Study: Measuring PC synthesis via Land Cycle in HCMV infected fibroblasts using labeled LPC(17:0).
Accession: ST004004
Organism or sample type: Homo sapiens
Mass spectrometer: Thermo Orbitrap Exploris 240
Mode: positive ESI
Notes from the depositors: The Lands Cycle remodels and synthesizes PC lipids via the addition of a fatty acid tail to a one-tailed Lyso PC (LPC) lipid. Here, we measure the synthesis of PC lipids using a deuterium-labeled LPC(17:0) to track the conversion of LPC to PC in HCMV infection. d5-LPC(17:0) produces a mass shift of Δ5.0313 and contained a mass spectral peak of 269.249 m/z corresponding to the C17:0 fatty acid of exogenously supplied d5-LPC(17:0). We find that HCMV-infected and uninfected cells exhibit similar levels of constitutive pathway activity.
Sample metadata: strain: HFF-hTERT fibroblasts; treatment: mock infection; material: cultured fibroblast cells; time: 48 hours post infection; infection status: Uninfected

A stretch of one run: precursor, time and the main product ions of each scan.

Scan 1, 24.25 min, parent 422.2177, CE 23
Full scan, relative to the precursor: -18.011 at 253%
296.1075 81
198.1009 80
173.0981 100
81.0785 84
57.0850 85

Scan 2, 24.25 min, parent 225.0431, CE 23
225.0424 100
68.0771 22
64.0077 23
51.9816 19

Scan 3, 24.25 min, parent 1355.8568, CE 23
310.3405 59
251.1907 54
232.2224 58
211.1181 55
202.0887 100

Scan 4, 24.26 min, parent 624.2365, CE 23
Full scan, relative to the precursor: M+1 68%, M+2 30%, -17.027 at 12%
202.9909 92
138.3630 86
90.2803 87
88.9782 98
73.1770 94
71.3428 89
66.8804 100
65.7673 90

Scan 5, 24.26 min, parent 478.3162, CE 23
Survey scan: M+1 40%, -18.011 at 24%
417.3578 90
407.3806 84
398.9448 83
300.2264 87
274.8509 77
274.7457 100
202.8988 86
166.8151 100
135.0020 87
65.0125 78
59.0747 85

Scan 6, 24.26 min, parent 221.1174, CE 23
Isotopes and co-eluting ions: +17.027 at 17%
221.1169 100
173.0991 7
147.8671 7
93.9157 6
90.9766 41
56.0848 7

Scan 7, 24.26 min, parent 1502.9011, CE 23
1053.1638 98
607.7036 97
389.5182 83
336.0065 86
321.0535 98
320.5908 92
305.6653 98
252.1369 88
248.5640 100
181.3739 96
167.0587 90

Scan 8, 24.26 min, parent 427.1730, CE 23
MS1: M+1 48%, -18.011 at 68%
427.1722 100
339.9181 17
318.3256 19
294.8971 19
147.8289 20
128.8585 18
106.0992 17
100.1035 22
74.0862 21

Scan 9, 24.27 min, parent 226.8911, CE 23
222.7682 83
196.0275 81
104.1354 100
91.1140 75

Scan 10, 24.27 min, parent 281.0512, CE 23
281.0513 100
259.2370 39
129.1215 33
100.9765 39
100.0740 40
78.9872 32
77.0268 37

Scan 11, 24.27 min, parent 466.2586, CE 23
266.2196 100
204.0137 99
174.1089 87
161.9671 88

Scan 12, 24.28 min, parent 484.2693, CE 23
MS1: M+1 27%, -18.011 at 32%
484.2744 100
270.0455 31
238.9908 35
235.7501 33
164.0475 36
152.1870 38
147.0795 34
86.1078 31

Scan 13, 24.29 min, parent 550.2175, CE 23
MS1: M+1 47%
405.2567 85
393.9685 92
381.9567 94
373.0093 97
359.0042 88
355.2804 100
183.1771 83
130.1047 77
97.1364 84
59.9611 93

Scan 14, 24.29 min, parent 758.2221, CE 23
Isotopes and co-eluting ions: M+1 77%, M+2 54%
758.2202 5
503.1072 56
475.0043 5
429.0892 59
415.0378 42
360.0297 5
359.0286 28
355.0703 41
342.7185 4
341.0193 14
299.0618 100
295.1033 9
281.0511 29
239.0951 23
225.0434 11
221.0847 15
200.1270 4
167.0558 8
149.0452 10
114.0591 3
107.9669 5

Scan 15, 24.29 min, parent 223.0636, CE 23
223.0636 100
76.0926 9
56.9040 9

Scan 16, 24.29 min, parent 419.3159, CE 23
377.8889 79
312.6360 78
174.5384 72
124.2763 97
122.8013 88
111.3306 98
107.9853 79
106.6277 100
102.1443 73
100.3397 87
94.2879 82
74.5090 72
64.8941 73
64.2295 88
63.8378 74
55.3952 78

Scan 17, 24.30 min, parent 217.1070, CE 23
217.1064 100
193.9214 19
100.9006 20

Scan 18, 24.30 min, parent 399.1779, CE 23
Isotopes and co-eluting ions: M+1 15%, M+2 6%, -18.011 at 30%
399.1778 100
392.2370 2
163.0201 2
70.1017 2
58.9339 2

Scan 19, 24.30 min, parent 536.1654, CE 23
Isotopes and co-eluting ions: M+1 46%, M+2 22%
531.2167 16
503.1069 25
415.0377 53
353.9555 17
301.2859 16
299.0615 100
281.0499 20
206.0482 17
191.9123 17
173.9547 16
138.0608 16
122.0747 17
91.0304 18

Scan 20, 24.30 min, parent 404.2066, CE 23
207.5528 79
194.7787 74
87.8578 87
73.6854 85
72.4117 100
72.1955 84
63.1242 83
56.7391 75

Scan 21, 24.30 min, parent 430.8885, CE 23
361.0276 100
227.6542 28
138.6446 29
80.5431 27
78.6749 32
65.1806 31
53.4096 32

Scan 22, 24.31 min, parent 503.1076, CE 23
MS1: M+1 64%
466.3541 35
461.3909 29
415.0371 49
299.0622 100
281.0515 58
239.0947 31
202.0655 58
166.9020 27
53.9815 30

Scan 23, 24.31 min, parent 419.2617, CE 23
351.7688 17
282.9042 20
255.9455 18
254.7651 18
227.8237 17
203.0850 100
79.0239 18

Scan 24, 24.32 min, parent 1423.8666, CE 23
785.8738 86
390.7906 91
161.0045 100
152.0621 92

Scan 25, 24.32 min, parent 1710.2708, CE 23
1230.7003 93
1147.3439 85
1077.6338 92
1050.5012 100
1006.9650 96
783.8563 81
662.3964 80
626.1116 75
509.5517 86
505.0432 74
474.3599 80
256.9678 93
235.5648 92
214.2898 82
171.8577 73
156.3575 85

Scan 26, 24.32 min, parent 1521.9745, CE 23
1521.9753 100
1477.4493 15
570.9510 16
565.6505 18
531.3581 17
254.7387 15
197.3936 14
187.1003 14
183.6964 13
154.2388 14

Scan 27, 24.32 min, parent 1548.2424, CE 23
1492.8510 83
743.4076 81
446.3938 100
359.5742 84
208.3903 97
188.8365 89
155.6186 81

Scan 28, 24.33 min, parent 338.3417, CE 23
338.3422 100
143.1230 41
135.6408 38
111.2248 43
98.6434 43
60.8372 42

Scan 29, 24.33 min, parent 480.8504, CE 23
442.4489 76
289.9893 86
282.9042 100
270.2059 78
238.7486 84
92.0278 86
88.8955 80
59.9939 73
58.9616 70

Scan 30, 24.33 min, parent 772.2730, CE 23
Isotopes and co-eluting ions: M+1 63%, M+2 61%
661.8305 76
335.1195 73
304.3240 71
295.1030 84
281.9139 70
192.0030 65
80.9478 100

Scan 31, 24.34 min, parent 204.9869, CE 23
204.9868 100
90.0074 8
88.9780 9

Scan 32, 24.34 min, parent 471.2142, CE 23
471.2134 100
170.8346 29
100.1390 24
79.0607 23
71.0915 28

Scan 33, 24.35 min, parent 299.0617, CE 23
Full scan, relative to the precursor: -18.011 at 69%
299.0614 100
262.2322 60
117.9712 71

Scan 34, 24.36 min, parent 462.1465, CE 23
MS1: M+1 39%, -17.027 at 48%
298.0381 74
158.9171 76
156.5750 73
130.4699 79
99.4114 73
71.5329 100
65.8664 87
50.6669 75

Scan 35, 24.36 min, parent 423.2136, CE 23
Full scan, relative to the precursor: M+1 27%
423.2140 100
380.8278 8
243.1727 8
200.0535 8
190.9707 8
159.1299 8

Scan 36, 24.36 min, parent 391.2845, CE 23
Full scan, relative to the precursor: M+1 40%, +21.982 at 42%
302.1413 91
251.8715 83
232.0592 100
124.9924 72
113.8867 87

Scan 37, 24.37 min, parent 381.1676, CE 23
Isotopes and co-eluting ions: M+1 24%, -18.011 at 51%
381.1670 100
326.3525 6
223.9532 6
97.9740 6
68.9941 6
58.0702 5

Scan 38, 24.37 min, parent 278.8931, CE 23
126.1307 88
107.4663 100
100.7778 83
94.7599 89
71.4639 99
70.4016 98
57.2104 90

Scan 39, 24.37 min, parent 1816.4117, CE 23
1012.0060 88
686.6868 100
574.8132 90
380.1552 85
317.9128 87
314.0491 94
236.3027 78

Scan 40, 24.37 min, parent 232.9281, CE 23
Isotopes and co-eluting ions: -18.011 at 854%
232.9288 100
211.1037 66
166.0951 65
128.0928 60
106.0533 61
52.9063 63
